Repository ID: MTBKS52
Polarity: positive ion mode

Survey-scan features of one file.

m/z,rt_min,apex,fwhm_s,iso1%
620.608,14.93,4.2e1,6,-
618.587,14.93,4.1e1,4,-
660.628,14.93,3.1e1,3,-
586.534,14.93,2.9e1,3,-
676.662,14.93,2.6e1,7,-
149.946,14.93,1.8e1,3,-
597.615,14.93,1.5e1,4,-
524.520,14.94,5.2e1,4,-
648.641,14.94,3.5e1,10,-
672.634,14.94,2.6e1,4,-
614.568,14.94,2.5e1,7,-
513.526,14.94,2.0e1,7,-
519.474,14.94,1.6e1,10,-
502.447,14.94,1.1e1,5,-
534.505,14.95,5.7e1,8,45
555.566,14.95,2.6e1,7,-
467.441,14.95,1.6e1,5,-
505.458,14.95,1.6e1,6,-
137.970,14.95,1.5e1,4,-
313.902,14.95,1.4e1,4,-
548.513,14.96,5.3e1,7,-
552.541,14.96,5.1e1,6,-
566.568,14.96,4.5e1,5,-
540.543,14.96,4.2e1,4,-
608.596,14.96,3.6e1,5,-
610.627,14.96,3.2e1,7,62
656.604,14.96,2.5e1,5,-
575.525,14.96,2.5e1,8,-
484.485,14.97,3.2e1,7,34
563.533,14.97,2.5e1,8,-
101.507,14.97,2.2e1,8,-
673.653,14.97,2.0e1,3,-
659.620,14.97,1.5e1,8,-
668.594,14.97,1.3e1,4,-
632.606,14.98,3.8e1,8,60
621.621,14.98,2.5e1,4,-
595.598,14.98,2.4e1,6,-
117.964,14.98,1.6e1,5,-
507.264,14.98,1.5e1,9,-
573.510,14.98,1.4e1,8,-
470.469,14.98,3.3e1,7,-
574.537,14.98,3.2e1,4,-
525.522,14.98,2.8e1,9,-
602.572,14.98,2.7e1,4,54
530.485,14.98,2.6e1,4,-
637.643,14.98,2.1e1,4,-
578.562,14.99,5.0e1,6,55
635.610,14.99,2.6e1,5,-
544.489,14.99,2.5e1,5,-
443.334,14.99,1.3e1,3,-
604.581,15.00,5.0e1,3,-
506.475,15.00,4.1e1,5,-
634.626,15.00,3.3e1,4,-
138.976,15.00,3.2e1,11,-
607.607,15.00,2.9e1,4,-
243.885,15.01,7.5e1,45,-
496.486,15.01,5.5e1,7,-
606.592,15.01,4.4e1,4,-
582.594,15.01,4.3e1,5,-
662.657,15.01,3.2e1,9,-
658.621,15.01,3.2e1,3,-
101.008,15.01,2.9e1,4,-
600.552,15.01,2.6e1,3,-
664.667,15.01,2.5e1,8,-
454.436,15.01,2.3e1,5,-
686.671,15.01,2.1e1,10,-
113.965,15.01,1.7e1,4,-
154.965,15.01,1.4e1,3,-
608.607,15.02,5.1e1,3,-
532.489,15.02,4.7e1,6,-
581.577,15.02,3.2e1,10,-
647.624,15.02,2.1e1,3,-
447.242,15.02,1.5e1,3,-
338.339,15.02,1.3e1,4,-
718.676,15.02,1.1e1,5,-
530.459,15.03,2.2e1,4,-
137.964,15.03,2.2e1,11,-
623.645,15.03,2.1e1,4,-
629.586,15.03,1.7e1,6,-
102.089,15.03,1.2e1,5,-
482.468,15.04,4.8e1,12,-
468.456,15.04,3.6e1,4,-
551.525,15.04,3.2e1,4,-
558.498,15.04,3.1e1,9,-
470.461,15.04,2.9e1,5,-
688.671,15.04,2.6e1,10,54
651.643,15.04,2.5e1,6,-
665.680,15.04,1.6e1,6,-
618.582,15.04,4.5e1,5,-
146.983,15.04,2.3e1,7,-
617.583,15.04,1.6e1,5,-
615.560,15.04,1.6e1,4,-
603.405,15.04,1.5e1,8,-
158.960,15.04,1.3e1,5,-
492.454,15.05,4.2e1,28,-
646.621,15.05,3.0e1,10,-
456.448,15.05,1.8e1,10,-
124.967,15.05,1.2e1,5,-
716.706,15.05,1.2e1,5,-
546.505,15.06,4.7e1,11,-
